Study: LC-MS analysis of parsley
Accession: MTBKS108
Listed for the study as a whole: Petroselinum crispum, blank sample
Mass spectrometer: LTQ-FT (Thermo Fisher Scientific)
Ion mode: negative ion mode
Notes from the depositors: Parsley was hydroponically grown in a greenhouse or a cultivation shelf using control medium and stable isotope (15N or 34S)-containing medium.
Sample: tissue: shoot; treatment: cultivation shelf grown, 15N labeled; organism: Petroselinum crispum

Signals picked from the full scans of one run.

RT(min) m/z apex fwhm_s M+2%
34.27 235.1186 3.6e4 16 -
34.27 395.1922 2.6e4 39 -
34.30 565.2502 8.1e4 14 -
34.30 403.1378 7.6e4 26 30
34.30 750.2100 3.8e4 42 -
34.30 431.1535 3.7e4 16 -
34.30 871.3446 3.6e4 20 -
34.30 235.1189 3.2e4 14 -
34.30 515.2346 2.9e4 14 -
34.30 690.9687 2.5e4 26 -
34.30 846.0765 2.3e4 39 -
34.34 607.2374 4.0e4 16 -
34.34 788.2412 3.3e4 14 -
34.34 497.1278 3.1e4 31 -
34.34 413.1738 3.0e4 18 -
34.34 413.1579 3.0e4 24 -
34.34 675.3080 2.8e4 18 -
34.34 991.3311 2.0e4 14 -
34.37 430.1567 1.0e5 14 -
34.37 507.1720 5.0e4 16 -
34.37 697.2558 4.1e4 16 -
34.37 461.1665 2.7e4 11 -
34.37 690.9761 2.4e4 14 -
34.37 552.7829 2.3e4 5 -
34.37 717.2820 2.1e4 22 -
34.40 731.2616 4.0e4 18 -
34.43 417.1402 6.1e4 16 -
34.43 623.1617 5.4e4 20 -
34.43 641.1724 5.0e4 18 -
34.43 463.1458 3.7e4 16 29
34.46 281.1241 1.0e5 16 -
34.46 285.0616 3.3e4 18 -
34.46 503.1773 3.0e4 14 -
34.46 253.0930 2.4e4 20 -
34.46 391.1246 2.1e4 12 -
34.50 329.0879 3.0e4 16 -
34.50 449.2029 2.5e4 14 -
34.53 725.2141 4.4e4 35 -
34.53 717.2243 3.1e4 12 -
34.53 535.2033 2.9e4 10 -
34.57 793.3139 4.3e4 11 -
34.57 663.2140 4.2e4 24 -
34.57 585.1462 3.0e4 13 -
34.60 647.2556 6.1e4 14 -
34.60 527.2347 5.5e4 20 -
34.60 781.3136 3.0e4 13 -
34.60 847.2152 2.6e4 13 -
34.64 607.1882 7.3e4 20 -
34.64 691.3025 5.3e4 16 -
34.64 253.0929 2.7e4 39 -
34.67 405.0497 6.7e4 9 -
34.67 671.3130 2.4e4 14 -
34.67 979.2949 2.2e4 27 -
34.74 593.2086 2.1e4 28 -
34.76 631.2457 4.5e4 16 -
34.76 285.0979 4.2e4 18 -
34.76 509.2240 3.1e4 12 -
34.76 469.1563 2.4e4 16 -
34.79 585.1824 5.6e4 23 -
34.83 609.2401 6.6e4 16 -
34.87 717.1879 8.6e4 16 7
34.91 471.2083 5.3e4 19 -
34.91 749.3445 4.0e4 13 -
34.91 725.2872 3.6e4 15 -
34.91 933.2887 2.5e4 13 -
34.91 761.3081 2.2e4 17 -
34.94 759.3293 2.6e4 19 -
34.94 749.3080 2.4e4 15 -
34.98 433.1351 4.1e4 8 -
34.98 711.2719 2.9e4 14 -
34.98 841.2978 2.3e4 12 -
34.98 725.2508 2.1e4 12 -
35.01 817.2407 3.0e4 12 -
35.01 735.2714 2.6e4 16 -
35.01 687.2134 2.6e4 12 -
35.05 437.1664 7.4e4 16 -
35.05 665.2296 5.1e4 24 -
35.07 481.1927 9.9e4 18 -
35.07 435.1872 2.8e4 20 -
35.07 569.2087 2.7e4 22 -
35.11 343.1034 2.1e4 18 -
35.14 561.1458 7.3e4 14 -
35.14 835.2151 4.9e4 12 -
35.14 473.1299 4.0e4 25 -
35.14 935.2307 3.7e4 12 -
35.17 843.2775 2.2e4 14 -
35.24 517.1562 6.0e4 27 -
35.28 539.1980 8.7e4 23 -
35.31 563.1616 6.5e4 27 -
35.31 387.1294 4.2e4 16 -
35.31 477.1612 3.0e4 17 -
35.31 871.3455 2.1e4 18 -
35.33 681.2607 3.2e4 13 -
35.33 495.1718 3.2e4 26 -
35.36 427.1820 3.1e4 16 -
35.36 511.1457 2.6e4 16 -
35.40 285.0616 3.3e4 14 -
35.43 709.2922 2.4e4 20 -
35.47 659.2765 4.6e4 20 -
35.47 527.2346 3.9e4 32 -
35.50 293.1240 1.1e5 22 -
35.50 485.1876 4.6e4 15 -
35.50 459.0854 4.2e4 19 -
35.50 805.3344 2.6e4 17 -
35.50 587.2554 2.5e4 17 -
35.58 835.3452 7.5e4 13 11
35.58 393.1766 3.9e4 21 -
35.58 777.3392 2.5e4 17 -
35.61 761.3082 5.3e4 13 10
35.61 513.1824 2.4e4 19 -
35.61 497.1875 2.4e4 24 -
35.61 442.1565 2.3e4 17 -
35.65 461.1664 8.2e4 19 -
35.65 411.1872 2.0e4 14 -
35.68 457.1926 7.6e4 14 -
35.68 523.2034 4.1e4 21 -
35.71 711.1411 3.1e4 18 -
35.74 961.2613 2.7e4 14 -
35.78 515.2344 9.6e4 16 -
35.81 967.4608 3.3e4 14 21
35.81 953.4440 2.7e4 14 -
35.85 795.3297 5.4e4 15 11
35.85 475.1457 2.6e4 27 -
35.88 809.3448 9.0e4 13 10
35.88 707.2407 8.4e4 13 -
35.88 893.3150 4.2e4 19 14
35.88 353.1453 4.1e4 17 -
35.88 915.2789 3.8e4 24 -
35.88 1173.4119 3.4e4 11 -
35.88 633.2403 2.1e4 15 -
35.91 614.1697 2.2e4 23 -
35.95 689.1485 2.8e4 28 -
35.95 509.2241 2.2e4 25 -
35.95 605.2173 2.2e4 18 -
35.99 787.2095 3.2e4 15 -
35.99 654.2011 3.1e4 26 -
35.99 757.2562 2.2e4 20 -
35.99 831.2917 2.1e4 31 -
36.03 505.1929 1.0e5 22 10
36.03 811.3144 1.0e5 27 -
36.03 943.4034 5.2e4 14 -
36.03 761.2881 2.1e4 20 -
36.07 909.3833 5.8e4 16 -
36.07 671.2556 4.1e4 24 -
36.07 991.4250 3.8e4 18 -
36.07 805.3353 3.6e4 22 -
36.07 883.3088 3.2e4 22 -
36.10 833.3091 6.9e4 20 -
36.10 1067.2908 4.2e4 13 -
36.14 979.3003 2.8e4 26 -
36.14 845.2738 2.4e4 17 56
36.14 812.3172 2.4e4 27 -
36.14 741.1885 2.4e4 13 -
36.17 685.1986 5.0e4 17 -
36.17 763.3033 2.8e4 19 -
36.17 1261.3521 2.7e4 15 -
36.17 614.1792 2.6e4 27 -
36.17 793.2207 2.5e4 17 -
36.17 690.9497 2.1e4 25 -
36.21 769.2563 1.0e5 12 6
36.21 655.1514 8.7e4 18 11
36.21 619.2245 8.1e4 16 -
36.21 630.1697 5.4e4 15 -
36.21 563.2348 2.8e4 28 -
36.21 935.7490 2.4e4 10 -
36.21 771.2357 2.2e4 26 -
36.21 552.7663 2.1e4 35 -
36.21 741.2613 2.1e4 12 -
36.24 823.2519 5.9e4 12 -
36.24 927.3727 5.5e4 14 -
36.24 617.2299 4.2e4 27 -
36.24 965.2573 3.4e4 18 -
36.24 1123.3741 2.5e4 16 -
36.24 1107.3071 2.0e4 12 -
36.27 981.3678 1.1e5 11 17
36.27 453.1614 6.5e4 25 -
36.27 713.3028 3.8e4 25 -
36.27 885.2882 3.7e4 13 -
36.31 777.3403 3.3e4 13 -
36.33 433.2079 1.0e5 15 -
36.33 981.4044 5.9e4 11 -
36.33 293.1240 2.6e4 23 -
36.39 971.3882 2.1e4 17 -
36.43 813.2715 2.3e4 15 -
36.49 391.1610 2.8e4 57 -
36.52 533.1772 1.1e5 13 -
36.52 985.3676 2.7e4 12 -
36.52 929.3514 2.7e4 15 -
36.52 1137.3189 2.5e4 14 -
36.52 995.3832 2.1e4 11 -
36.55 1127.3378 4.7e4 12 17
36.55 1137.3538 4.6e4 12 17
36.55 361.1504 2.7e4 19 -
36.55 607.2609 2.5e4 32 -
36.58 539.2348 4.2e4 13 -
36.62 525.2192 7.0e4 15 -
36.62 397.2079 4.0e4 15 -
36.62 605.1727 2.6e4 13 -
36.65 1279.3240 7.7e4 13 26
36.65 563.1617 7.6e4 24 -
